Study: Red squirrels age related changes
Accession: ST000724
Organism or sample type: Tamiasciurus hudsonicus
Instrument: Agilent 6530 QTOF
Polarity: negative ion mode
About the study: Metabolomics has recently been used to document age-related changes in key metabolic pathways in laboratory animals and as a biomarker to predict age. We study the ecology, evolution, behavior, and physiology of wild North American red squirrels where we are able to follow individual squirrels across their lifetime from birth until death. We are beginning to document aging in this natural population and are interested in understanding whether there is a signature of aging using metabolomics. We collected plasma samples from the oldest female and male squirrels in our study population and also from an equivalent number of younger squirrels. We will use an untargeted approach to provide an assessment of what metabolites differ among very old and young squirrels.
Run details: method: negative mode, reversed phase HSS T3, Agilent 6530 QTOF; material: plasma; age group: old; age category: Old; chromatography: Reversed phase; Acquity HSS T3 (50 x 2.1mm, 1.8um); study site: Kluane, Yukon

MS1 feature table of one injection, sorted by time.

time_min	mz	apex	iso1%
7.61	529.266	1.8e3	49
7.62	199.012	1.6e3	-
7.63	165.033	8.4e3	-
7.63	285.112	2.0e3	-
7.66	245.094	2.4e3	-
7.66	239.090	2.2e3	-
7.66	363.165	1.8e3	-
7.67	174.956	5.9e3	-
7.67	429.142	2.7e3	-
7.69	337.150	3.6e3	-
7.70	229.017	3.1e3	-
7.73	401.147	1.7e3	-
7.74	421.137	4.0e3	24
7.74	375.133	3.1e3	15
7.74	411.109	2.3e3	28
7.76	257.819	1.9e3	-
7.76	164.927	1.8e3	-
7.80	393.175	1.6e3	26
7.81	145.043	8.8e3	11
7.81	248.988	3.2e3	-
7.81	201.113	2.3e3	17
7.81	144.044	1.7e3	-
7.83	211.064	4.4e3	-
7.83	329.125	3.7e3	18
7.83	319.096	2.7e3	22
7.83	365.087	2.6e3	20
7.86	199.097	5.4e3	10
7.86	186.114	2.7e3	-
7.86	274.070	1.9e3	25
7.86	207.081	3.8e3	-
7.86	179.055	1.8e3	-
7.88	279.120	2.9e3	18
7.89	237.075	2.3e3	-
7.89	205.839	2.2e3	-
7.91	172.097	3.6e3	-
7.91	273.010	2.6e3	-
7.93	291.180	2.1e3	-
7.97	383.148	4.8e3	20
7.98	393.176	6.6e3	-
7.98	363.070	6.4e3	-
7.99	353.041	2.7e3	17
8.02	343.139	7.8e3	-
8.02	173.082	1.8e3	-
8.03	255.822	2.4e3	-
8.05	301.078	1.8e3	-
8.06	257.819	2.3e3	-
8.07	196.025	4.0e3	-
8.08	313.081	2.2e3	-
8.14	163.039	7.3e3	12
8.14	403.164	2.0e3	30
8.14	135.044	1.9e3	-
8.16	399.165	2.2e3	-
8.16	401.181	4.9e3	22
8.20	203.128	4.0e3	13
8.21	207.836	1.9e3	-
8.26	257.819	1.7e3	-
8.27	283.087	1.8e3	-
8.31	371.097	1.8e3	-
8.34	259.119	4.3e3	20
8.35	297.038	4.0e3	18
8.35	138.027	2.9e3	18
8.36	245.049	4.9e3	11
8.36	201.113	2.5e3	-
8.37	233.140	2.4e3	22
8.38	233.138	2.9e3	19
8.39	575.198	5.9e3	31
8.40	202.108	3.9e3	-
8.40	361.150	3.2e3	25
8.40	193.997	1.9e3	-
8.41	257.016	3.6e3	24
8.42	535.181	2.8e3	37
8.43	164.835	1.6e3	-
8.44	195.063	9.2e3	9
8.44	307.138	1.7e3	-
8.44	263.054	1.7e3	-
8.44	375.165	1.6e3	30
8.46	215.092	3.3e3	-
8.46	289.165	1.7e3	-
8.47	145.086	5.0e3	-
8.47	283.086	3.1e3	-
8.47	229.016	2.1e3	-
8.47	343.140	1.9e3	-
8.49	157.086	3.1e3	-
8.51	529.266	2.5e3	32
8.51	291.181	2.1e3	17
8.51	219.123	2.0e3	-
8.51	175.024	3.1e3	-
8.54	201.112	4.0e3	-
8.56	171.066	2.8e3	-
8.56	367.152	3.4e3	20
8.57	377.181	5.7e3	21
8.60	481.109	4.6e3	21
8.60	771.218	1.9e3	43
8.61	414.125	8.6e3	26
8.61	475.092	4.3e3	25
8.61	405.096	3.7e3	28
8.61	781.211	3.7e3	-
8.61	783.180	1.6e3	-
8.62	818.140	8.7e3	-
8.62	506.980	3.5e3	-
8.62	775.227	3.2e3	-
8.63	508.976	3.2e3	-
8.63	820.141	2.3e3	-
8.63	779.247	1.7e3	-
8.64	239.144	1.0e4	19
8.64	143.086	4.9e3	17
8.64	729.233	1.8e3	-
8.65	693.625	6.8e3	-
8.65	391.140	5.0e3	28
8.65	283.131	2.9e3	23
8.65	443.106	2.2e3	-
8.66	471.008	3.8e3	-
8.66	819.143	3.7e3	-
8.66	435.162	1.8e3	-
8.66	221.133	3.5e3	20
8.66	408.129	2.3e3	23
8.67	521.239	8.8e3	35
8.68	816.141	1.2e4	50
8.68	509.971	4.5e3	-
8.68	429.209	1.7e3	19
8.69	175.097	7.7e3	12
8.70	781.221	4.1e3	-
8.71	403.093	1.0e4	26
8.71	547.255	2.3e3	31
8.71	481.109	4.4e3	26
8.71	473.007	3.2e3	25
8.71	471.073	2.2e3	-
8.71	771.220	2.0e3	-
8.73	245.139	6.0e3	17
8.73	273.044	2.5e3	-
8.74	550.208	3.3e3	30
8.75	201.112	8.1e3	-
8.76	199.098	1.7e3	-
8.77	287.023	2.7e3	-
8.77	439.106	1.9e3	-
8.77	272.054	1.6e3	-
8.82	429.214	3.7e3	23
8.82	377.179	1.7e3	-
8.83	429.210	3.7e3	23
8.83	535.182	3.1e3	31
8.84	215.094	1.7e3	-
8.85	219.123	5.8e3	13
8.85	145.087	3.9e3	-
8.86	143.071	8.2e3	10
8.86	217.108	3.3e3	12
8.87	151.040	1.9e3	-
8.89	236.093	5.2e3	18
8.90	207.836	2.2e3	-
8.91	249.080	7.0e3	-
8.91	359.127	1.9e3	28
8.94	201.113	4.3e3	15
8.94	197.022	1.7e3	-
8.96	287.062	1.7e3	-
8.96	257.819	2.3e3	-
8.97	325.093	5.3e3	15
8.98	184.098	1.6e3	-
9.01	179.058	1.8e3	-
9.03	509.239	4.8e3	34
9.04	243.123	2.1e3	-
9.04	361.150	1.8e3	-
9.04	267.090	1.8e3	-
9.05	159.102	6.8e3	8
9.05	477.108	2.1e3	-
9.05	539.214	1.8e3	35
9.05	267.093	1.7e3	-
9.06	473.024	3.7e3	-
9.06	717.290	1.1e4	40
9.06	483.125	3.3e3	26
9.06	475.021	2.7e3	-
9.06	509.990	2.2e3	23
9.06	535.181	2.2e3	31
9.07	785.228	2.3e3	-
9.07	507.992	2.0e3	29
9.08	401.147	4.4e3	21
9.08	473.094	2.6e3	26
9.15	547.168	1.8e3	38
9.16	219.124	1.9e3	-
9.26	603.175	6.8e3	29
9.26	301.086	1.8e3	52
9.26	243.123	1.7e3	-
9.27	525.234	2.2e3	30
9.28	363.180	1.8e3	-
9.37	261.134	2.3e3	-
9.37	132.867	2.0e3	-
9.38	197.023	1.8e3	-
9.41	361.150	1.8e3	-
9.42	180.973	2.0e3	-
9.43	307.144	2.8e3	-
9.45	245.139	2.0e3	-
9.50	215.127	2.7e3	-
9.52	529.265	7.9e3	30
9.52	201.113	2.0e3	-
9.53	377.181	2.0e3	26
9.54	391.101	2.2e3	28
9.56	307.141	4.3e3	18
9.57	309.079	6.0e3	-
9.57	257.819	2.8e3	-
9.60	401.178	2.5e3	24
9.62	525.234	2.5e3	26
9.62	207.051	2.2e3	-
9.62	181.050	1.8e3	-
9.64	265.075	1.1e4	12
9.64	213.113	1.7e3	-
9.66	543.245	3.8e3	30
9.66	185.082	3.7e3	11
9.67	413.142	2.1e3	-
9.67	605.190	5.6e3	33
9.67	533.167	2.3e3	31
9.67	302.091	2.2e3	29
9.67	793.860	2.2e3	91
9.68	403.113	2.1e3	-
9.71	243.086	2.1e3	-
9.72	743.335	4.1e3	76
9.72	513.139	1.9e3	-
9.74	261.134	2.3e3	20
9.75	507.209	3.2e3	26
9.76	189.113	8.1e3	9
9.77	230.082	8.3e3	16
9.79	355.104	2.3e3	-
9.82	245.142	3.4e3	19
9.84	203.129	5.9e3	12
9.84	255.822	2.7e3	-
9.86	247.155	4.2e3	-
9.86	323.162	1.9e3	24
9.87	535.182	3.3e3	37
9.87	259.118	3.7e3	-
9.87	345.153	2.8e3	22
9.92	307.174	2.0e3	14
9.93	179.059	1.7e3	-
9.97	421.173	2.1e3	23
9.98	525.234	6.6e3	32
10.02	184.134	4.5e3	-
10.02	477.177	3.2e3	31
10.02	178.977	2.3e3	-
10.03	367.153	5.6e3	17
10.03	527.247	2.7e3	30
10.03	185.082	1.6e3	-
10.04	377.182	1.2e4	23
10.10	281.083	3.4e3	17
10.11	207.836	2.5e3	-
10.11	513.269	2.3e3	37
10.12	203.129	7.8e3	11
10.12	249.080	2.4e3	-
10.12	533.166	2.9e3	28
10.16	134.865	2.1e3	-
10.16	521.202	1.7e3	38
10.17	515.286	7.9e3	27
10.17	179.056	1.7e3	-
10.19	189.113	8.5e3	12
10.21	345.154	4.6e3	31
10.21	102.956	1.7e3	-
10.22	205.839	2.8e3	-
10.22	159.102	1.9e3	-
10.24	477.177	5.3e3	26
10.25	247.154	2.3e3	-
10.25	143.107	2.2e3	-
10.26	187.097	4.8e3	11
10.27	218.122	1.7e3	-
10.27	306.138	4.1e3	23
10.32	303.101	2.9e3	31
10.32	213.073	1.8e3	-
10.32	607.206	7.5e3	34
10.37	589.196	4.3e3	33
10.38	515.286	1.1e4	30
10.38	543.243	1.9e3	29
10.41	243.123	6.5e3	-
10.42	363.166	2.7e3	-
10.42	203.128	4.1e3	14
10.44	140.986	3.4e3	-
10.49	245.139	3.1e3	17
10.50	343.139	2.6e3	21
10.52	377.070	3.6e3	26
10.53	164.927	1.9e3	-
10.54	377.181	2.2e3	-
10.56	261.134	2.9e3	-
10.59	287.150	1.7e3	-
10.64	135.045	1.9e3	-
10.65	401.146	3.1e3	24
10.65	236.993	2.8e3	-
10.65	201.113	2.4e3	-
10.65	186.113	2.1e3	-
10.66	247.022	4.0e3	17
10.67	249.080	7.9e3	16
10.68	523.218	3.6e3	32
10.69	557.099	1.7e3	-
10.70	541.133	6.9e3	29
10.70	495.127	6.2e3	28
10.70	563.113	2.0e3	33
10.71	531.104	4.4e3	29
10.71	947.297	2.7e3	54
10.71	361.150	1.7e3	-
10.72	563.214	1.8e3	-
10.73	248.132	2.3e3	-
10.74	184.134	1.8e3	-
10.75	377.181	4.5e3	21
10.76	367.154	2.5e3	18
10.76	441.161	1.6e3	-
10.77	587.180	1.9e3	-
10.78	607.207	2.4e3	-
10.79	403.180	3.5e3	27
10.82	189.112	3.5e3	-
10.82	336.149	2.0e3	-
10.82	487.306	1.9e3	-
10.85	589.196	1.1e4	29
10.85	359.135	5.5e3	23
10.86	313.129	3.0e3	-
10.87	349.106	8.8e3	20
10.90	363.179	3.7e3	21
10.91	159.102	1.0e4	11
10.91	401.179	1.7e3	-
10.92	319.140	3.1e3	18
10.92	345.152	1.8e3	23
10.93	223.074	1.1e4	12
10.93	247.155	8.5e3	12
10.93	515.286	5.5e3	25
10.93	347.939	3.4e3	13
10.93	441.152	3.3e3	26
10.93	435.132	2.4e3	21
10.93	277.123	2.0e3	-
10.94	419.166	7.6e3	26
10.94	125.097	5.5e3	10
10.94	311.962	5.5e3	16
10.94	245.056	5.0e3	13
10.94	413.150	3.9e3	26
10.94	277.065	3.8e3	-
10.94	399.167	2.2e3	-
10.95	475.162	2.0e3	31
10.96	271.050	3.2e3	-
10.96	267.039	2.3e3	-
10.97	276.994	3.7e3	16
10.97	333.155	2.2e3	21
10.98	507.221	2.0e3	41
11.01	525.234	5.5e3	27
11.01	197.022	1.8e3	-
11.02	513.235	4.9e3	26
11.02	561.201	3.6e3	-
11.02	385.186	1.8e3	28
11.02	217.048	4.2e3	12
11.02	279.018	1.9e3	-
11.07	591.211	1.9e3	33
11.08	280.098	2.2e3	-
11.09	231.123	6.1e3	17
11.09	247.154	3.2e3	-
11.12	321.134	1.0e4	23
11.12	267.120	2.7e3	23
11.13	289.165	5.5e3	15
11.13	527.249	2.8e3	44
11.13	179.055	1.9e3	-
11.14	485.167	4.1e3	27
11.19	207.051	1.9e3	-
11.22	271.117	2.7e3	-
11.26	171.102	4.7e3	13
11.31	297.103	2.3e3	-
11.32	401.164	3.0e3	-
11.32	413.167	1.2e4	-
11.32	509.240	8.5e3	27
11.33	423.202	7.4e3	26
11.34	423.204	8.2e3	24
11.34	415.172	3.3e3	26
11.36	541.231	2.1e3	-
11.37	359.171	4.4e3	-
11.39	249.080	1.1e4	17
11.39	331.084	4.4e3	-
11.42	388.169	2.7e3	22
11.43	387.166	9.4e3	25
11.45	245.139	4.3e3	-
11.47	287.150	2.4e3	19
11.47	372.148	2.0e3	-
11.49	415.186	2.0e3	-
11.50	529.264	2.8e3	-
11.51	497.239	1.8e3	-
11.53	523.219	4.6e3	28
11.54	541.229	3.6e3	35
11.56	485.167	3.8e3	31
11.57	173.118	5.3e3	-
11.57	177.055	3.5e3	-
11.57	445.192	2.2e3	-
11.60	239.092	2.4e3	-
11.61	201.113	7.2e3	11
11.61	335.171	4.1e3	-
11.63	591.211	2.6e3	34
11.63	593.225	5.1e3	29
11.64	621.217	5.8e3	31
11.64	231.158	1.7e3	-
11.65	611.188	2.5e3	32
11.65	229.143	2.1e3	-
11.65	207.051	1.8e3	-
11.66	160.842	7.2e3	-
11.66	840.297	3.7e3	84
11.67	377.182	4.6e3	23
11.67	407.207	2.1e3	29
11.68	162.838	5.9e3	-
11.68	367.154	2.0e3	-
11.69	289.165	5.3e3	14
11.70	527.249	8.0e3	31
11.70	413.144	3.1e3	-
11.75	359.171	5.1e3	21
11.76	189.112	2.2e3	-
11.77	577.226	2.7e3	34
11.78	511.252	5.4e3	30
